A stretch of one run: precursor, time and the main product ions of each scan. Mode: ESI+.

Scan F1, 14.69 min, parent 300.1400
[
283.2849=100.0
282.2834=45.8
240.2494=10.3
285.0386=6.9
214.9402=6.9
241.0583=6.0
184.9811=5.0
243.0868=4.9
227.1932=3.9
202.1181=3.6
]

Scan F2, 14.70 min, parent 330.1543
[
186.0630=100.0
270.2971=55.8
312.2773=53.0
268.2169=39.2
145.1139=38.3
313.2076=24.0
311.2733=23.0
207.1418=22.1
258.1733=20.0
272.2346=18.6
]

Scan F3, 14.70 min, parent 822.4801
[
766.4390=100.0
370.1733=45.9
604.3345=35.7
257.1510=29.9
386.1693=23.5
548.2734=20.5
794.5065=19.0
588.3400=16.8
219.1743=13.6
152.0064=10.7
]

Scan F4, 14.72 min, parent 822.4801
[
766.4327=100.0
604.3141=48.4
794.4310=13.3
370.1762=13.1
588.3982=12.8
386.0799=10.7
257.0880=8.6
548.2952=5.8
805.4387=3.8
763.3005=3.3
]

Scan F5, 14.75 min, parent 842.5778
[
806.3466=100.0
784.9166=94.5
757.6906=78.9
833.9893=59.4
807.2687=57.0
782.1509=54.9
676.4955=54.6
784.2026=54.4
756.7975=52.4
783.3763=39.3
]

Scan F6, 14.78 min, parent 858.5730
[
798.4167=100.0
800.4579=73.9
773.2570=72.0
822.3631=71.4
776.6246=65.4
799.4281=64.4
840.6483=59.7
640.2647=58.3
823.3201=55.5
741.2649=55.5
]

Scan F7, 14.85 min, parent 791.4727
[
433.2707=100.0
495.1904=53.2
439.1283=36.5
195.0414=24.4
791.4719=10.9
733.4178=6.6
170.1340=3.5
616.9942=3.5
769.3111=3.4
448.3714=3.3
]

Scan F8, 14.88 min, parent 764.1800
[
536.9683=100.0
462.9540=46.3
746.4103=42.6
384.8957=42.0
294.1609=37.2
461.9141=36.9
149.0437=36.7
671.3452=36.1
293.1967=35.3
589.7292=34.6
]

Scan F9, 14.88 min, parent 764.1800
[
746.9622=100.0
729.0200=16.7
656.9828=12.7
733.4460=6.1
745.5657=5.3
747.8074=3.1
713.0665=2.7
730.8791=2.4
698.9827=1.9
625.0884=1.4
]

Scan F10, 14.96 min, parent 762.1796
[
534.9700=100.0
400.9846=79.5
149.0448=52.5
460.9516=33.8
147.0657=30.7
475.0030=26.7
281.0511=24.0
355.0698=23.7
221.0844=22.5
415.0364=21.2
]

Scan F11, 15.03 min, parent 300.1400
[
283.3561=100.0
282.1311=63.0
240.0787=32.0
282.7422=29.3
241.0766=17.7
102.9863=17.4
254.1097=16.4
243.1794=16.2
215.1320=15.6
242.2563=15.5
]

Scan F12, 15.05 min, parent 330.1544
[
186.0347=100.0
269.9201=69.8
312.2578=54.5
268.3233=52.0
145.0519=33.3
207.1685=29.9
294.2042=22.8
313.2434=19.4
258.1768=18.3
272.2739=18.0
]

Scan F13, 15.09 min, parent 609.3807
[
475.3600=100.0
419.3737=52.8
591.4482=22.1
592.4618=17.9
553.3945=17.0
549.4431=12.4
363.2321=12.4
491.2511=8.8
574.5992=7.5
493.1845=7.1
]

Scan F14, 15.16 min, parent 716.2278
[
355.0700=100.0
237.0793=59.9
341.0176=58.0
281.0511=28.1
359.0285=23.6
266.9990=17.7
285.0094=17.6
429.0882=15.0
223.0636=14.0
299.0619=11.9
]

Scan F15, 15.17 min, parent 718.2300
[
357.0680=100.0
237.0794=99.6
355.0703=91.7
341.0173=55.3
343.0156=55.1
356.0712=52.7
281.0511=32.7
239.0764=27.8
342.0181=27.3
359.0302=24.1
]

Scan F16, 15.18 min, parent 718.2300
[
669.1612=100.0
431.0353=58.0
683.1803=57.6
447.1097=33.7
429.0919=23.6
430.0837=22.8
668.3441=20.3
445.1359=15.0
373.0947=14.9
446.2314=12.0
]

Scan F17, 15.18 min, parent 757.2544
[
721.3984=100.0
698.8963=93.0
457.3164=68.4
713.3984=64.4
697.2207=62.5
739.0344=45.5
739.6656=44.7
701.4526=42.5
699.6976=29.0
310.9696=28.5
]

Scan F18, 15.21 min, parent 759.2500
[
459.3372=100.0
701.2433=61.3
703.4691=36.3
727.5877=27.6
741.7008=21.5
305.0404=16.4
710.7008=12.7
495.2539=11.8
445.9435=11.4
184.0551=10.7
]

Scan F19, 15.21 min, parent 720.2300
[
357.0677=100.0
237.0793=60.9
343.0152=60.5
239.0756=51.0
358.0675=36.6
359.0642=34.4
283.0484=32.8
355.0709=30.3
238.0798=29.7
361.0257=25.8
]

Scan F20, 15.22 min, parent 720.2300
[
671.0124=100.0
685.1640=47.2
431.0607=30.3
433.0527=27.8
447.1061=18.1
449.1089=15.4
432.0746=14.1
448.0934=11.6
373.1587=11.3
654.9412=11.0
]

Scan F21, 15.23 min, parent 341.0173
[
324.9619=100.0
325.9558=41.8
285.1567=13.0
322.7582=4.9
123.1200=4.5
326.9389=4.0
282.9081=3.9
111.1326=3.9
267.2758=3.8
284.2956=3.3
]

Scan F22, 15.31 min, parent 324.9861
[
307.2022=100.0
114.0803=55.5
293.2399=36.3
308.1921=29.7
266.9598=21.8
265.0730=18.0
306.2413=13.3
280.1876=12.5
169.0347=12.4
190.8902=12.0
]

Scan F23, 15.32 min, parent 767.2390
[
749.4626=100.0
750.4808=60.2
709.1757=19.0
748.6123=18.7
706.9615=15.4
731.2346=11.8
521.5024=10.0
549.6286=6.0
493.5258=5.8
682.9355=5.7
]

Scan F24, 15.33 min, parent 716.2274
[
355.0700=100.0
237.0793=70.5
341.0179=59.8
281.0512=34.4
359.0288=26.0
285.0096=19.4
266.9983=18.8
429.0888=16.4
223.0633=15.1
299.0618=12.3
]

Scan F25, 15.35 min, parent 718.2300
[
668.9796=100.0
683.2162=52.2
431.0801=48.3
447.1467=26.2
429.0327=24.5
430.1411=18.3
445.1121=14.6
652.9033=13.4
373.1546=11.9
357.0201=10.9
]

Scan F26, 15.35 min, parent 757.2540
[
699.1121=100.0
457.3174=84.4
700.2541=71.7
721.3784=65.7
631.3959=54.6
697.1869=50.7
738.8209=35.4
614.6540=35.1
739.5894=34.3
701.3944=30.3
]

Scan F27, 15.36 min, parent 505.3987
[
488.3206=100.0
489.1795=83.6
445.2210=55.0
487.2398=52.9
283.2033=37.4
497.5047=32.7
460.3245=31.9
496.9006=30.4
469.2015=29.2
448.0974=28.7
]

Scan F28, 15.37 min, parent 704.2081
[
355.0699=100.0
281.0509=34.4
223.0635=31.2
341.0174=29.6
266.9987=19.0
285.0095=18.0
299.0614=13.6
359.0280=11.1
225.0439=8.8
429.0882=6.6
]

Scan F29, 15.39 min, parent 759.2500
[
459.3272=100.0
701.4753=53.2
723.2715=45.8
741.6770=33.5
698.9797=28.5
740.9717=27.5
469.4097=20.2
283.3312=17.7
495.2011=16.8
438.3427=16.6
]

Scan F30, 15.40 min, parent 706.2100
[
357.0675=100.0
355.0697=90.1
223.0635=50.6
356.0704=48.7
281.0512=40.1
343.0155=33.1
341.0177=31.1
285.0092=26.7
283.0485=25.7
266.9990=25.1
]

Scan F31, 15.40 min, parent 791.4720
[
607.4113=100.0
495.1906=75.5
439.1281=53.4
608.4155=29.5
791.4698=12.2
369.1829=10.2
419.2547=9.9
496.1933=9.5
313.1200=8.5
440.1324=5.7
]

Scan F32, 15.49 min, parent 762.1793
[
534.9695=100.0
149.0448=28.9
460.9511=20.0
147.0656=16.4
400.9845=12.5
221.0843=11.1
281.0508=5.1
239.0943=2.7
225.0415=2.3
549.0234=2.2
]

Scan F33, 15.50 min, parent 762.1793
[
745.0260=100.0
655.0266=42.7
727.0233=22.7
710.9938=16.7
622.9885=8.0
638.9975=7.4
743.9047=4.7
743.1931=3.6
745.8729=3.5
697.0911=3.4
]

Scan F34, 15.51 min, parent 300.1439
[
283.2000=100.0
282.1984=26.1
168.0110=8.2
214.8685=8.2
170.2070=7.3
171.0161=6.0
240.0895=5.5
254.1183=5.4
256.9933=4.7
264.2744=4.6
]

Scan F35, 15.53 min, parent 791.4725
[
607.4120=100.0
495.1903=66.7
439.1285=37.4
791.4667=24.3
369.1799=13.0
669.5308=7.3
650.0286=7.0
138.9203=6.9
733.4177=6.8
207.9094=6.4
]

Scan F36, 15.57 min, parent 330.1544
[
186.1014=100.0
270.2608=53.4
312.3520=39.3
268.2234=35.7
207.1380=28.4
311.3785=24.5
272.2076=24.4
313.1633=23.6
237.2612=21.9
258.1360=21.3
]

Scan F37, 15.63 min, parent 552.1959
[
496.2231=100.0
535.3265=67.3
533.5455=26.4
282.3071=23.0
495.1328=21.5
534.4863=21.0
324.3071=20.7
470.2986=20.3
516.2713=14.1
494.1041=13.7
]

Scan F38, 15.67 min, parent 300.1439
[
283.2673=100.0
240.9861=50.2
282.2495=47.6
240.1388=31.8
161.1586=29.7
106.1408=27.3
242.1863=25.9
141.1456=25.2
257.7725=22.4
262.0670=21.5
]

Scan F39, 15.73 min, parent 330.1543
[
186.0827=100.0
270.2493=55.5
312.3761=49.8
313.2004=31.0
258.1178=25.6
207.0987=24.2
272.1636=22.0
311.2197=19.2
268.3328=19.1
145.0947=17.9
]

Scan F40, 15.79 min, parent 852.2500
[
817.0547=100.0
355.0572=22.9
357.0919=17.2
447.0970=10.5
356.0528=9.1
445.1140=7.2
505.1373=6.6
431.1340=6.2
815.4035=6.0
579.2358=5.6
]

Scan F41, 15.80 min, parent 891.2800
[
855.3735=100.0
872.9506=88.2
520.7887=45.9
797.4127=45.4
630.2724=40.6
847.2851=38.0
758.3217=35.7
743.3148=32.3
565.4137=25.7
835.5176=24.5
]

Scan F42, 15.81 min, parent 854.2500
[
819.1489=100.0
357.0471=27.8
818.2733=26.4
356.0242=15.2
355.1727=15.0
358.0873=10.1
447.1088=9.9
359.0445=9.3
505.0210=7.4
373.1086=7.3
]

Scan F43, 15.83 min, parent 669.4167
[
613.2787=100.0
611.4244=71.5
633.3399=8.8
653.4948=8.4
557.4266=7.2
652.6458=6.9
377.2677=5.6
637.2402=5.1
585.3154=4.6
581.4828=4.4
]

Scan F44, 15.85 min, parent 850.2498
[
355.0701=100.0
341.0172=43.6
281.0508=30.5
266.9992=20.7
285.0099=19.4
359.0280=16.7
299.0629=16.5
223.0644=14.2
149.0456=8.8
147.0656=7.9
]

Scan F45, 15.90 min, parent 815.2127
[
697.5060=100.0
757.3990=15.0
797.5592=13.0
699.6203=12.4
780.7115=9.4
796.6426=8.4
779.5015=8.1
355.0751=7.0
685.6110=6.9
755.4874=6.0
]

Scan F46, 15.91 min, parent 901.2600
[
841.5338=100.0
842.6158=66.0
883.3374=33.6
815.4294=32.5
718.4789=22.3
863.3408=17.6
698.4882=16.0
864.4841=15.4
717.5581=15.2
785.5538=12.6
]

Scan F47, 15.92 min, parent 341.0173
[
325.0685=100.0
326.0387=93.4
323.3009=13.1
249.2808=7.2
299.1990=4.4
285.2069=4.3
281.0670=3.5
305.2927=3.1
324.0471=3.0
326.9439=2.8
]

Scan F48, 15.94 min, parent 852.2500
[
817.0623=100.0
355.0942=28.5
357.0432=14.8
815.4977=11.4
505.1981=10.6
356.1971=9.9
446.2001=8.9
503.2534=7.4
281.1172=6.0
429.1871=5.7
]

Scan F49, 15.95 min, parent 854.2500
[
819.2047=100.0
818.4808=30.3
357.1370=22.6
358.1001=14.6
355.0734=14.3
447.0956=12.7
373.2449=11.3
356.0810=11.2
431.0175=10.9
359.1016=9.0
]

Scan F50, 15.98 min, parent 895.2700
[
811.0803=100.0
877.7511=76.0
878.4843=74.8
697.8880=63.3
607.4804=56.8
608.4933=56.5
837.6080=54.2
777.4114=48.5
841.6011=45.3
858.4583=33.8
]

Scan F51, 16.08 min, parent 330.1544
[
186.0793=100.0
269.9520=81.1
312.3384=42.2
207.2137=37.0
268.3256=36.5
145.1669=31.5
311.3749=28.6
258.1237=24.6
313.2479=24.5
272.1956=19.1
]

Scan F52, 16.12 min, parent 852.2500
[
634.3439=100.0
416.1773=96.0
602.3173=48.4
384.1498=46.5
614.2822=38.5
552.3538=37.1
650.0201=36.5
786.3770=36.4
771.1571=31.7
431.0108=31.0
]

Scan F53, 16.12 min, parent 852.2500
[
817.1890=100.0
816.2224=32.3
355.0881=30.8
357.0587=25.0
602.2822=24.3
634.3769=22.6
551.4039=22.4
356.0296=16.5
552.4532=12.7
505.1508=11.8
]

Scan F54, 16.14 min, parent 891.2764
[
833.4959=100.0
873.5525=53.5
855.2419=53.0
872.7972=47.4
832.0853=47.2
835.6845=47.2
831.1915=43.3
806.5789=38.1
805.6024=37.5
775.3466=34.6
]

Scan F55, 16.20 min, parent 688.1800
[
357.0673=100.0
355.0699=94.0
281.0509=86.7
223.0636=85.5
356.0703=46.4
283.0482=45.6
225.0578=30.7
299.0613=30.3
282.0514=29.4
431.0865=25.0
]

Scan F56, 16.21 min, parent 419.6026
[
100.1119=100.0
119.1289=10.1
415.8818=1.7
]

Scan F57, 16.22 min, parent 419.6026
[
419.6055=100.0
346.5523=53.0
100.1153=10.1
345.5647=7.6
]

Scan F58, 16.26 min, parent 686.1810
[
355.0702=100.0
281.0511=66.7
223.0637=57.7
299.0617=29.2
429.0883=16.9
341.0177=16.8
225.0430=14.2
285.0097=13.7
266.9989=12.7
207.0325=9.9
]

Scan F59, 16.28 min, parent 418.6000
[
346.5024=100.0
345.5713=32.6
100.0911=22.3
344.5132=2.7
119.1113=1.2
]

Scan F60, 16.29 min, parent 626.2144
[
355.0701=100.0
223.0636=32.3
281.0510=30.5
341.0173=25.5
299.0617=14.4
285.0093=13.4
266.9991=13.2
359.0275=11.8
429.0860=7.4
225.0424=6.0
]

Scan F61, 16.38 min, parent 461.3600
[
289.1092=100.0
141.1027=81.3
303.1303=77.2
155.1125=69.5
99.0723=44.8
307.1507=40.5
321.1655=27.9
83.0731=9.2
149.0451=7.9
287.7119=3.7
]

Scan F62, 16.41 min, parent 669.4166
[
611.3397=100.0
669.4247=50.9
613.3037=37.5
633.4429=4.5
369.2249=4.4
624.7250=3.6
612.4276=3.6
536.5373=3.5
579.6657=2.9
627.4792=2.8
]

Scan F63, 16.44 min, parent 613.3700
[
501.2461=100.0
500.2435=48.8
557.3092=27.6
445.1841=10.0
444.1804=8.0
556.3065=5.9
499.2401=5.6
613.3713=2.1
443.1753=2.0
]

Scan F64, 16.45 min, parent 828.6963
[
528.5484=100.0
702.6891=98.2
228.0743=41.2
402.2151=31.1
127.0154=21.8
128.0218=16.6
245.0938=16.1
246.0999=14.9
189.0311=6.0
227.0681=4.9
]

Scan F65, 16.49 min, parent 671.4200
[
612.3235=100.0
613.3101=30.3
653.5280=11.8
611.2512=11.1
559.3363=8.8
614.2807=5.9
615.3651=5.5
553.2841=5.3
284.1263=4.9
662.2448=3.9
]

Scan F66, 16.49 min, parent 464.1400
[
343.0147=100.0
361.0256=37.9
404.3190=26.9
431.0844=25.8
342.0191=22.3
341.0150=15.7
149.0444=12.2
147.0647=8.8
359.0307=7.4
360.0262=6.3
]

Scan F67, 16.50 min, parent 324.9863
[
307.2828=100.0
114.0489=72.3
308.1882=48.1
293.1939=42.7
291.2311=27.5
165.0882=18.5
289.1281=18.4
193.0941=18.3
268.1849=18.0
269.0351=17.9
]

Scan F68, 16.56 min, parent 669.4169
[
611.3514=100.0
613.2329=43.9
555.3686=7.1
393.1609=5.2
643.0704=4.9
337.2986=4.5
587.1786=3.7
652.4983=3.4
469.4922=3.2
427.1654=3.2
]

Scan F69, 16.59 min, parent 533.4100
[
347.1947=100.0
515.4249=63.5
346.2412=52.7
275.1663=36.2
293.1831=24.7
345.1959=24.4
274.2106=21.9
514.4679=21.4
273.1742=17.3
292.2032=17.3
]

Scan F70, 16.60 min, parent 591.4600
[
573.3677=100.0
574.4278=68.0
533.4482=46.6
385.2209=34.0
532.3986=30.2
387.2634=20.2
423.2119=13.9
531.2027=12.3
323.3309=9.0
503.4063=7.6
]

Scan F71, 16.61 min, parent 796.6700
[
496.5225=100.0
440.1346=46.4
196.0480=41.3
496.1975=31.8
195.0419=22.0
495.5174=6.0
441.1389=2.8
246.1003=2.3
384.0718=2.0
497.2008=1.9
]

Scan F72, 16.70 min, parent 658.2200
[
237.0793=100.0
239.0760=39.8
238.0799=29.9
163.0604=6.8
311.0985=5.1
313.0955=4.0
312.0985=2.0
165.0566=1.3
164.0594=1.2
181.0719=1.1
]

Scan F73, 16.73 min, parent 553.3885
[
313.1806=100.0
553.3896=27.2
263.1979=6.1
]

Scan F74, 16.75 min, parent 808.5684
[
650.4755=100.0
649.5429=53.8
621.4717=27.1
666.4683=23.0
184.0647=17.2
648.6168=16.2
537.3629=14.1
762.6226=10.4
620.5696=5.0
606.4446=4.8
]

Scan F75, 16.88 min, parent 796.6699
[
496.5224=100.0
440.1345=48.1
196.0480=41.3
496.1975=31.7
195.0419=21.2
495.5176=5.7
441.1387=2.7
246.1003=2.4
497.2010=1.9
165.0311=1.9
]

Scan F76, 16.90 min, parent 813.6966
[
796.6419=100.0
672.4693=4.6
795.5957=3.2
754.6066=3.2
755.4200=2.6
753.4585=2.1
729.1420=1.8
585.2433=1.7
756.1711=1.6
569.4085=1.2
]

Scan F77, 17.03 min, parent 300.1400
[
283.2062=100.0
282.2287=68.8
199.1674=35.0
215.8080=27.9
241.1501=26.7
292.2028=22.6
258.2420=20.0
277.1148=17.7
188.9992=14.7
186.1851=14.0
]

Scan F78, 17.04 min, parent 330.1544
[
186.0546=100.0
270.2518=67.2
312.2136=49.9
313.2300=37.1
258.0215=36.8
272.1353=29.4
207.2371=25.0
256.2403=22.1
145.0948=19.3
238.2419=16.8
]

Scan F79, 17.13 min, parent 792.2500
[
184.0732=100.0
355.0687=11.9
237.0799=11.7
357.0655=10.4
149.0453=8.9
782.7289=8.2
281.0502=7.5
239.0766=7.3
556.7928=7.2
138.0704=6.8
]

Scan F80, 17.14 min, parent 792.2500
[
743.1240=100.0
505.0665=60.6
757.1625=36.8
431.0778=23.7
503.0767=23.3
504.0668=21.2
742.2559=17.1
429.0492=17.0
281.0372=15.9
521.1207=13.2
]

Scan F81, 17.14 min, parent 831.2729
[
711.4554=100.0
487.2721=26.6
465.4530=26.5
771.4692=22.1
773.5397=16.7
464.4594=15.7
184.1159=15.5
688.3547=15.2
813.7045=14.8
813.0503=13.2
]

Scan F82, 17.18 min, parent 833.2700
[
735.6482=100.0
815.8051=72.4
386.9641=66.1
667.6331=59.3
797.2841=49.2
799.8557=48.9
726.1088=43.6
731.3884=41.1
723.4410=39.2
487.3414=37.8
]

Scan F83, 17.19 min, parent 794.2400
[
745.1321=100.0
759.1819=36.9
507.1075=34.8
505.0574=30.5
506.0835=22.4
744.2577=21.3
431.0342=17.3
433.1039=13.7
373.0441=12.1
447.1721=11.2
]

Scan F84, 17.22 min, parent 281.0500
[
207.0780=100.0
263.1629=54.4
206.0414=40.8
245.0290=34.6
265.0502=22.2
264.2298=17.5
204.9913=12.0
150.0130=10.3
147.1637=8.6
149.0221=6.8
]

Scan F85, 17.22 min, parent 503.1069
[
281.0510=100.0
149.0448=66.8
147.0656=39.7
415.0368=39.1
299.0616=36.9
326.9658=30.2
344.9767=22.6
221.0843=21.5
341.0174=20.1
359.0285=7.3
]

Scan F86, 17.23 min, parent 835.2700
[
690.6174=100.0
817.7495=68.9
789.4451=62.0
719.3206=55.6
767.7962=44.0
777.5795=43.6
555.6085=34.0
819.0789=33.5
806.4554=32.5
507.3129=29.6
]

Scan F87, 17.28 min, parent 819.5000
[
761.4372=100.0
504.1660=2.0
801.5828=2.0
461.2416=1.8
775.2280=1.7
802.5189=1.5
733.9269=1.2
742.1935=1.2
692.8797=1.1
]

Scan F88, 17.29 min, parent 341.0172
[
324.9547=100.0
326.0143=42.4
285.2621=30.6
267.3290=25.9
81.1168=20.2
323.2617=20.1
123.1455=18.4
109.0492=15.1
111.1134=12.9
281.1504=12.4
]

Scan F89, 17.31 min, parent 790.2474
[
741.1227=100.0
503.0085=94.9
429.0668=39.7
755.2067=30.4
371.0637=25.3
445.0864=21.3
281.0498=20.8
355.1039=15.9
519.1447=12.4
739.8839=9.1
]

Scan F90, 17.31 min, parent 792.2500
[
743.0855=100.0
505.0475=56.4
757.1661=36.8
503.1018=18.1
447.1371=17.4
431.0695=16.4
504.0623=13.3
429.0065=12.8
280.9894=12.1
741.8187=11.0
]

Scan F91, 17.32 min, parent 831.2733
[
689.4763=100.0
785.6911=79.5
644.5008=79.0
614.3714=70.3
688.4813=63.4
772.6791=58.5
629.4472=51.4
586.4592=51.3
643.5403=48.8
672.4503=48.7
]

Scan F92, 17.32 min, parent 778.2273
[
355.0703=100.0
341.0187=45.5
281.0514=43.9
285.0096=23.5
266.9998=22.5
223.0633=21.2
299.0623=15.5
595.4715=14.1
359.0298=12.4
225.0430=10.8
]

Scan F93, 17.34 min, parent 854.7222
[
670.6631=100.0
496.1968=59.9
440.1351=29.0
796.6705=13.0
482.5057=5.6
314.1254=4.8
370.1909=4.4
669.6606=3.9
497.2021=3.6
369.1845=3.3
]

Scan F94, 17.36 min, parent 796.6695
[
670.6632=100.0
496.1971=57.2
440.1346=50.6
482.5066=19.9
314.1263=14.8
370.1891=13.7
369.1827=7.8
182.0324=6.4
614.6008=3.9
497.2000=3.3
]

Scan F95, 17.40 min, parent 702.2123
[
402.4410=100.0
595.0401=91.0
401.4207=71.0
685.5138=64.5
684.6423=42.3
667.2173=34.4
503.3504=25.9
184.0973=22.9
644.3658=22.3
666.2972=12.5
]

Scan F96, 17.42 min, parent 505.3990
[
488.3551=100.0
496.8224=57.0
497.5405=33.9
445.3298=27.1
487.4904=24.3
449.1851=19.2
283.0299=18.7
447.2491=17.9
461.1056=15.6
404.8046=14.1
]

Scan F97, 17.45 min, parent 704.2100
[
597.1378=100.0
184.0405=66.8
686.7173=58.3
595.9120=46.0
669.1928=44.3
403.4571=40.7
695.0565=34.9
685.8412=29.6
575.3777=28.4
644.5970=25.0
]

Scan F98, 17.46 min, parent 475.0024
[
289.1295=100.0
317.1708=78.0
141.1836=66.2
458.9621=62.0
99.1185=61.7
155.1378=51.8
303.0934=48.1
457.3756=42.2
307.1898=37.7
85.1129=34.7
]

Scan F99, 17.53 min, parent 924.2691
[
355.0701=100.0
341.0177=55.8
281.0511=37.4
266.9989=30.3
285.0097=26.8
359.0286=25.3
299.0615=15.1
223.0638=13.9
149.0449=12.9
225.0430=9.9
]

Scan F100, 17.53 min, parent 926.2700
[
355.0699=100.0
341.0179=50.4
357.0679=45.8
356.0699=44.4
281.0509=40.8
343.0155=31.9
266.9986=31.4
285.0096=31.4
359.0283=27.6
342.0178=20.5
]

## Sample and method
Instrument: LTQ Velos ETD
Method: LC-MS/MS lipidomics, positive mode
Run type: pooled QC
Data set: Undiagnosed Disease Network Study Results, CSF lipidomics and metabolomics
MassIVE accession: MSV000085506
